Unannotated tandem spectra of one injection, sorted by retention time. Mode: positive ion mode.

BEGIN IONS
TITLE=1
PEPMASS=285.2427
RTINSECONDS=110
57.0713 10
59.0638 46
81.0716 23
84.0806 10
142.0859 100
155.0353 82
161.1298 57
181.0136 46
184.1017 80
201.1269 60
202.9648 32
217.1970 17
243.1350 18
253.2136 18
267.1303 28
267.2689 28
END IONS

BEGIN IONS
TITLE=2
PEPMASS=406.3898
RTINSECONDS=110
88.1147 100
127.1129 6
223.0635 15
389.2625 32
389.2973 4
END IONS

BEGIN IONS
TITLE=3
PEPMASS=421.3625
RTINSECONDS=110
59.0640 36
143.1146 5
149.0237 1
154.9430 4
172.1411 3
198.9592 3
256.9567 2
256.9986 6
300.9872 2
361.1326 11
361.1516 34
386.3412 8
421.3640 100
END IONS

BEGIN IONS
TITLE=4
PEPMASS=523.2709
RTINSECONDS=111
59.0625 15
104.1082 6
105.1080 2
124.9999 2
184.0720 20
185.0762 6
340.2808 1
443.3164 1
446.2730 2
463.3223 1
505.3418 6
523.2745 100
END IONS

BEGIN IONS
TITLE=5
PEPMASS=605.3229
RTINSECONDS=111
59.0633 100
88.1104 25
119.0837 14
140.1294 20
376.3186 24
387.2045 16
545.3780 15
551.9862 10
END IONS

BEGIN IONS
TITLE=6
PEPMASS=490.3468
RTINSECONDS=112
59.0626 79
88.1083 43
279.2104 19
409.3455 23
429.9461 48
441.2918 72
455.3288 61
473.2932 75
473.3369 100
END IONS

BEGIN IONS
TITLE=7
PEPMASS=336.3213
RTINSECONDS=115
67.0570 2
69.0716 2
81.0711 3
83.0869 2
89.0594 11
95.0852 3
121.1016 2
123.1148 2
133.0848 3
147.1178 2
149.1294 2
151.0952 52
169.1583 2
235.2189 2
240.2302 2
301.2870 12
319.2873 84
336.3239 100
END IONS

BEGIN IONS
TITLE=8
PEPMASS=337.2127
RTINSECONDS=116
59.0626 100
81.0707 2
89.0585 4
133.0839 3
151.0949 12
151.1046 3
152.1000 9
279.0987 7
302.2942 10
319.2755 2
320.2964 31
337.2117 68
END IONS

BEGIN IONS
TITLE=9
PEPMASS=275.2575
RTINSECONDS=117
59.0617 33
84.0850 12
88.1152 28
95.0890 13
98.9734 4
113.9473 41
154.9776 24
219.1774 13
256.9642 100
257.2257 21
257.2676 48
END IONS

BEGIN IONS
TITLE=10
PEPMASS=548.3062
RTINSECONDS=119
104.1083 2
119.0853 21
133.0638 5
184.0740 3
263.1274 7
307.1174 3
397.1831 3
397.2055 6
411.1828 4
489.2418 6
531.2723 100
548.3011 50
END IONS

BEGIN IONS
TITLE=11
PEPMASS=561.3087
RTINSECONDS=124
59.0610 8
73.0747 1
367.2135 1
393.0775 1
393.0919 1
449.1455 2
479.3157 2
481.4175 2
499.1439 2
501.0726 3
501.1902 2
525.1817 1
544.3203 1
561.3074 100
END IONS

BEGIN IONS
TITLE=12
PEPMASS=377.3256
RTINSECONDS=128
59.0618 7
89.0608 14
133.0838 11
147.0169 13
151.0959 5
175.0124 12
177.1154 4
195.1232 66
223.0504 9
251.0484 4
256.9676 99
261.0473 18
274.9673 4
295.1255 5
295.1995 10
317.0170 11
321.0303 55
377.3231 100
END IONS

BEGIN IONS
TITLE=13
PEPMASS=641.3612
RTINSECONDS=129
111.0920 51
153.1367 1
336.3158 1
531.2747 2
581.2489 5
641.3573 100
END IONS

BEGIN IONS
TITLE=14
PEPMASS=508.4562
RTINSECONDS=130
88.1132 17
102.1281 2
147.0170 5
321.0336 5
322.0158 4
322.0313 10
323.0395 15
337.1758 6
377.0827 3
377.0964 2
378.0925 25
379.0958 55
435.1568 51
490.2349 7
491.2247 100
491.2870 5
508.4532 81
END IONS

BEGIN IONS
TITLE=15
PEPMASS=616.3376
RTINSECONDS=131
86.0726 14
86.0993 3
416.2686 1
475.3509 1
616.3425 100
END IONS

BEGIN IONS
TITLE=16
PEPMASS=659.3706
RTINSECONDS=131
87.0565 15
129.1015 50
129.1395 2
459.3023 2
642.4672 4
657.2858 1
659.3708 100
END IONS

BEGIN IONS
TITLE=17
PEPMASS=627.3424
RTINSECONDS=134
97.0766 21
139.1245 1
219.1738 14
220.1823 9
279.2284 1
301.1356 3
301.1482 1
327.2393 1
349.0529 1
507.2043 2
554.2221 2
567.0527 3
569.2308 2
610.2667 10
610.3671 11
610.4410 1
625.3763 1
627.3445 100
END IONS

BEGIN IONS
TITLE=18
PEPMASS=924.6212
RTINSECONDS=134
195.1222 21
377.3285 45
394.3095 2
394.3528 100
531.2692 2
548.3226 4
554.2708 3
560.0414 2
906.5331 3
906.5905 2
924.6255 46
END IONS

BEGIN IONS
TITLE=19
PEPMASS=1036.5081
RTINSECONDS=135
397.1854 11
401.2237 6
411.1855 6
506.4180 13
531.2706 63
531.2919 6
531.3329 13
548.2989 16
548.3162 30
780.5314 16
916.9232 17
975.5394 4
976.3375 13
978.6741 9
1006.2705 4
1036.4952 100
END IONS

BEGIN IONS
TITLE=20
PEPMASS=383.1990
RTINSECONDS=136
83.0476 1
117.0734 1
119.0854 10
133.0588 1
147.0795 2
147.1139 2
159.0191 1
173.1317 1
201.1347 2
211.0499 3
215.0826 1
301.1411 20
301.2141 15
323.1826 4
327.1332 2
327.1464 1
365.3256 2
383.2010 100
END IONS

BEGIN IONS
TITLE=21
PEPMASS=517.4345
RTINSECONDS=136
59.0620 12
122.0663 1
122.0733 3
223.0462 2
301.2047 1
396.2899 6
397.1725 2
397.1937 4
457.1628 8
457.2971 3
458.2816 3
459.1930 2
459.2566 2
461.1762 2
461.2080 1
476.1525 1
482.3522 2
517.4340 100
END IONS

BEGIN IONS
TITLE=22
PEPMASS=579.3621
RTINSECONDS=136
300.2906 4
301.1387 100
301.2107 14
END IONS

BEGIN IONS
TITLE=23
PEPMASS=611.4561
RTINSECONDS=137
295.1932 72
313.2116 5
333.1552 4
355.2151 8
355.2293 5
431.1265 3
551.4358 100
553.2527 2
593.5074 3
611.4603 27
END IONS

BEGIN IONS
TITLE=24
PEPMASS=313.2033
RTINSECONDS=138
59.0680 3
83.0913 2
91.0554 67
149.0225 93
195.0643 2
205.0876 29
220.1251 2
239.0684 4
257.2380 4
295.1957 100
296.1425 3
296.1986 11
296.2773 2
END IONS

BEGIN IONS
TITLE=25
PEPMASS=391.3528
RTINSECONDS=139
59.0628 9
113.1339 2
121.0295 2
149.0231 100
167.0318 11
261.1534 4
279.1553 4
279.1731 3
391.3528 31
END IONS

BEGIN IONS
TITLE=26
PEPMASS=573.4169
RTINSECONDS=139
217.0442 5
256.9600 2
261.0418 1
261.0490 3
317.1823 6
453.1876 36
513.1232 1
513.1392 4
513.2064 3
513.2328 1
513.2426 3
556.3436 1
573.4113 100
END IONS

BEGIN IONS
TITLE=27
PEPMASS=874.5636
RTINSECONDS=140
59.0641 2
184.0761 2
201.1135 2
342.3713 20
343.3778 23
344.3802 5
446.3616 6
575.4777 3
575.5081 18
577.5145 5
577.5402 1
601.5191 2
603.5317 12
814.2762 2
814.3406 3
816.5110 1
856.4879 2
874.5759 100
END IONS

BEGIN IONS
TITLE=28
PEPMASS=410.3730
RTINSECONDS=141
59.0628 22
132.1101 1
132.1379 3
139.1134 1
149.0205 1
309.2005 1
352.2318 2
352.3199 2
369.1929 1
369.2097 2
375.1958 1
375.2505 1
375.2860 1
375.3229 1
392.3096 1
392.3655 1
393.3236 2
410.3739 100
END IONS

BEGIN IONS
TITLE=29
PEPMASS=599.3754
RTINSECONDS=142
59.0637 1
107.0500 4
163.1136 2
217.1586 3
219.1745 8
227.1954 1
308.1208 3
364.1901 7
470.2297 35
495.1786 2
526.2850 4
526.3065 2
539.2133 2
539.2659 3
581.5118 2
581.5314 2
582.4371 1
599.3774 100
END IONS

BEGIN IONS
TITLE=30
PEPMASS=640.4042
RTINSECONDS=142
59.0618 5
301.2067 1
335.2042 1
393.0899 2
415.2144 1
511.1696 3
567.2307 19
580.2197 2
580.2897 6
582.5137 1
623.2873 59
623.3829 4
640.4057 100
END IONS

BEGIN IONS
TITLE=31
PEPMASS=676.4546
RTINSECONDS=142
184.0735 14
676.4572 100
END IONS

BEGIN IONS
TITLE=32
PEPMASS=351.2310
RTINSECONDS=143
59.0593 1
73.0783 1
89.0616 5
133.0890 3
134.0906 2
134.0955 1
151.0960 14
152.0985 10
310.1783 5
333.2989 7
334.3040 25
351.2290 100
END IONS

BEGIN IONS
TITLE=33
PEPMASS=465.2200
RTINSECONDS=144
59.0651 5
119.0843 5
145.0995 4
197.0678 4
220.1235 32
223.1450 16
225.0669 7
235.1465 88
237.1624 17
281.1095 10
301.1402 5
313.1357 6
331.1454 100
345.2105 54
347.3067 6
361.1972 3
405.2329 22
465.2221 33
END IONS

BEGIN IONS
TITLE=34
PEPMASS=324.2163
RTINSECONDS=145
59.0538 4
97.0617 3
99.0393 3
112.0507 6
122.1010 1
123.1153 3
136.0787 5
149.0238 50
205.0839 38
205.2004 6
223.1030 5
223.1178 2
279.1578 44
289.1552 3
289.2073 4
307.1752 4
307.2608 7
324.2172 100
END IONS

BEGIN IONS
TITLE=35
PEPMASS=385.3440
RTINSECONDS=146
59.0608 8
59.0699 3
88.1131 1
203.1775 6
285.1281 2
303.1428 6
303.1630 8
324.9540 4
325.2029 26
325.2260 9
326.3116 8
367.3353 16
368.3260 4
385.3477 100
END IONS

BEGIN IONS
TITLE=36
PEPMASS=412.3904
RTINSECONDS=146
59.0625 20
100.1118 1
327.2339 3
376.3211 34
394.3519 1
412.3852 100
END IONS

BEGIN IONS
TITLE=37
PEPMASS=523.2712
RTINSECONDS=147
59.0632 7
170.1300 2
220.1268 1
239.1389 1
245.0761 2
327.2122 3
331.1384 1
365.2667 1
403.1908 4
403.2216 15
434.3059 4
434.3265 2
463.1427 3
463.1558 2
463.2130 4
463.2312 7
506.3793 2
523.2784 100
END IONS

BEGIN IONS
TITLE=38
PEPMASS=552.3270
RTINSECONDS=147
59.0617 2
88.1122 16
184.0690 9
235.1546 7
279.1633 1
331.1468 3
476.2119 12
476.2399 5
492.2691 2
494.2283 2
508.1977 5
534.3884 2
535.2729 5
535.3087 14
552.3232 100
END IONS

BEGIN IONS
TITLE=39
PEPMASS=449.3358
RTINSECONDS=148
59.0627 100
60.0636 2
88.1157 5
171.1473 8
203.1726 2
307.2372 22
322.2184 8
329.2000 12
379.3412 3
389.2449 41
389.2896 6
389.3188 9
397.3420 50
405.0122 6
407.2379 9
431.2538 3
431.3462 6
END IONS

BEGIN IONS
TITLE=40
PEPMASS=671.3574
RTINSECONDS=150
369.1872 3
542.1945 2
598.2551 12
610.3075 3
611.2938 3
611.3294 14
611.4689 7
637.3086 3
654.3365 100
659.3058 2
660.2992 2
END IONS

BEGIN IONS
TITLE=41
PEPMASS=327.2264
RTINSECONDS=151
62.0644 2
77.0394 1
81.0715 1
98.9851 4
152.0657 2
171.0819 1
174.9908 3
215.0184 2
215.0261 4
227.0911 1
233.0355 1
250.9965 3
309.3071 1
310.2213 1
310.2797 1
310.2934 1
310.3207 1
327.2260 100
END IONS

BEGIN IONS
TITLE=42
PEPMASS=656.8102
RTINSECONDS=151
337.0242 2
525.1776 4
526.1856 3
527.1857 7
581.2397 20
582.2435 11
583.2503 35
584.2537 2
637.3052 59
638.3136 5
639.3119 100
640.3163 10
654.3292 9
656.8094 21
END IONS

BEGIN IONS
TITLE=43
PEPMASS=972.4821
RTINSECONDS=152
525.1809 3
581.2434 20
637.3057 100
638.3137 10
654.3333 42
655.3393 3
972.4838 28
END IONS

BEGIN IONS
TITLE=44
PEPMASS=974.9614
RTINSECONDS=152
581.2442 14
637.3060 100
638.3093 15
639.3124 7
640.3152 4
654.3326 22
655.3375 4
656.3377 2
659.2881 70
660.2916 5
966.4454 4
974.9622 71
END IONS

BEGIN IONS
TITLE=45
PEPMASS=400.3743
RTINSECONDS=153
311.2951 77
382.3465 2
400.3776 100
END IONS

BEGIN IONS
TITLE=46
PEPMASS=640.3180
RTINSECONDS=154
337.0255 1
338.0314 1
339.0258 1
394.0956 1
395.0974 1
396.1042 1
472.1344 1
526.1804 1
527.1886 4
528.1863 7
582.2525 1
583.2471 12
584.2516 35
623.3152 2
640.3141 100
END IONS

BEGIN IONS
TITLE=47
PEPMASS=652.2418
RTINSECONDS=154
184.0763 13
185.0817 8
295.1886 5
322.2074 5
579.2134 10
579.2419 19
634.4233 7
635.2908 100
637.2905 16
637.3223 21
643.3314 4
644.3019 7
END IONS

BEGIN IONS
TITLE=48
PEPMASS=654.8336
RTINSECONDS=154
337.0240 7
393.0864 7
469.1173 5
525.1803 21
526.1844 3
581.2424 68
582.2477 15
637.3044 100
638.3104 52
654.8298 3
END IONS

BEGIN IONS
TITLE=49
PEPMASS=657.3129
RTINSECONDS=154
527.1848 3
528.1874 5
581.2396 6
582.2447 5
583.2474 10
584.2518 27
637.3055 15
638.3077 13
639.3071 9
640.3151 100
654.3292 2
655.3350 2
END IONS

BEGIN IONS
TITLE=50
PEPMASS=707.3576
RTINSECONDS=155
71.0616 18
184.0719 2
184.0845 2
637.3056 7
656.7764 9
659.2864 2
660.2960 2
677.2591 2
677.2831 1
705.1365 2
707.3561 100
END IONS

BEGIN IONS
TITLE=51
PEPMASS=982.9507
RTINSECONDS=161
581.2423 13
637.3060 87
638.3127 5
654.3336 21
675.2603 100
676.2646 5
982.9476 52
END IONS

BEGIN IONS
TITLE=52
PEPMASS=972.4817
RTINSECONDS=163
581.2439 15
637.3069 100
638.3109 6
654.3330 29
972.4814 25
END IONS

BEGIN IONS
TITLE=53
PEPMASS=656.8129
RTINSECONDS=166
393.0863 2
526.1823 3
527.1863 8
581.2413 8
582.2505 7
583.2487 33
637.3043 18
638.3060 2
639.3130 100
640.3173 7
654.3204 3
656.8112 7
END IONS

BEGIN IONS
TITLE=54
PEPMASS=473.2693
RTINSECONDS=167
59.0624 14
413.2493 1
413.2636 2
455.3216 4
473.2668 100
END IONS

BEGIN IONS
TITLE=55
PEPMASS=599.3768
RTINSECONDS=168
69.0463 6
107.0676 3
119.0855 8
219.1745 9
235.1719 5
303.2803 5
304.2896 4
320.3161 3
321.3150 5
364.1833 20
371.2269 4
470.2291 72
526.2753 5
526.3032 8
531.2667 6
531.2863 11
539.2337 5
599.3811 100
END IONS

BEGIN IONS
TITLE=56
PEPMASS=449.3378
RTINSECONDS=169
59.0617 100
88.1126 5
102.1231 6
347.2234 8
348.2380 21
432.2857 12
END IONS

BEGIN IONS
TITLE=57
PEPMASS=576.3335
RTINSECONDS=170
119.0848 24
133.0655 4
149.0262 3
235.1547 3
243.0961 3
263.1259 16
307.1245 7
397.1944 5
397.2099 6
411.1797 9
516.2199 4
531.2787 100
576.3332 77
END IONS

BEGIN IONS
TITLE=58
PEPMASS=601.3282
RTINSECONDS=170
59.0604 1
59.0652 1
71.0619 25
89.0634 2
117.0974 1
301.1330 5
416.2502 7
463.2799 2
481.2084 1
541.1814 4
592.9292 6
601.3344 100
END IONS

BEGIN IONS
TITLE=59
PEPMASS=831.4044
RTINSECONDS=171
301.1438 7
553.2565 100
813.5278 2
831.4164 29
END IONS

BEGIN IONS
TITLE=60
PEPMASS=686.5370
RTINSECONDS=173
113.1365 5
149.0219 38
167.0378 10
177.1179 11
205.0885 9
251.0463 8
279.1596 30
355.0724 17
391.2857 100
391.3092 12
408.3091 5
429.0915 8
545.4166 30
624.2274 13
645.3426 6
669.4540 16
669.5107 28
669.5406 7
END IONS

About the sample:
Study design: Lipidomics of HuH-7_Lok liver cells with stable overexpression of NAFLD-associated genes (TM6SF2 wild type and E167K variant) or antisense knockdown, grown in delipidated serum medium and loaded with oleic acid. The design compares variant and wild-type overexpression with vector controls, and knockdown with scrambled controls.
Run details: run type: pooled QC; method: positive mode QTOF
Data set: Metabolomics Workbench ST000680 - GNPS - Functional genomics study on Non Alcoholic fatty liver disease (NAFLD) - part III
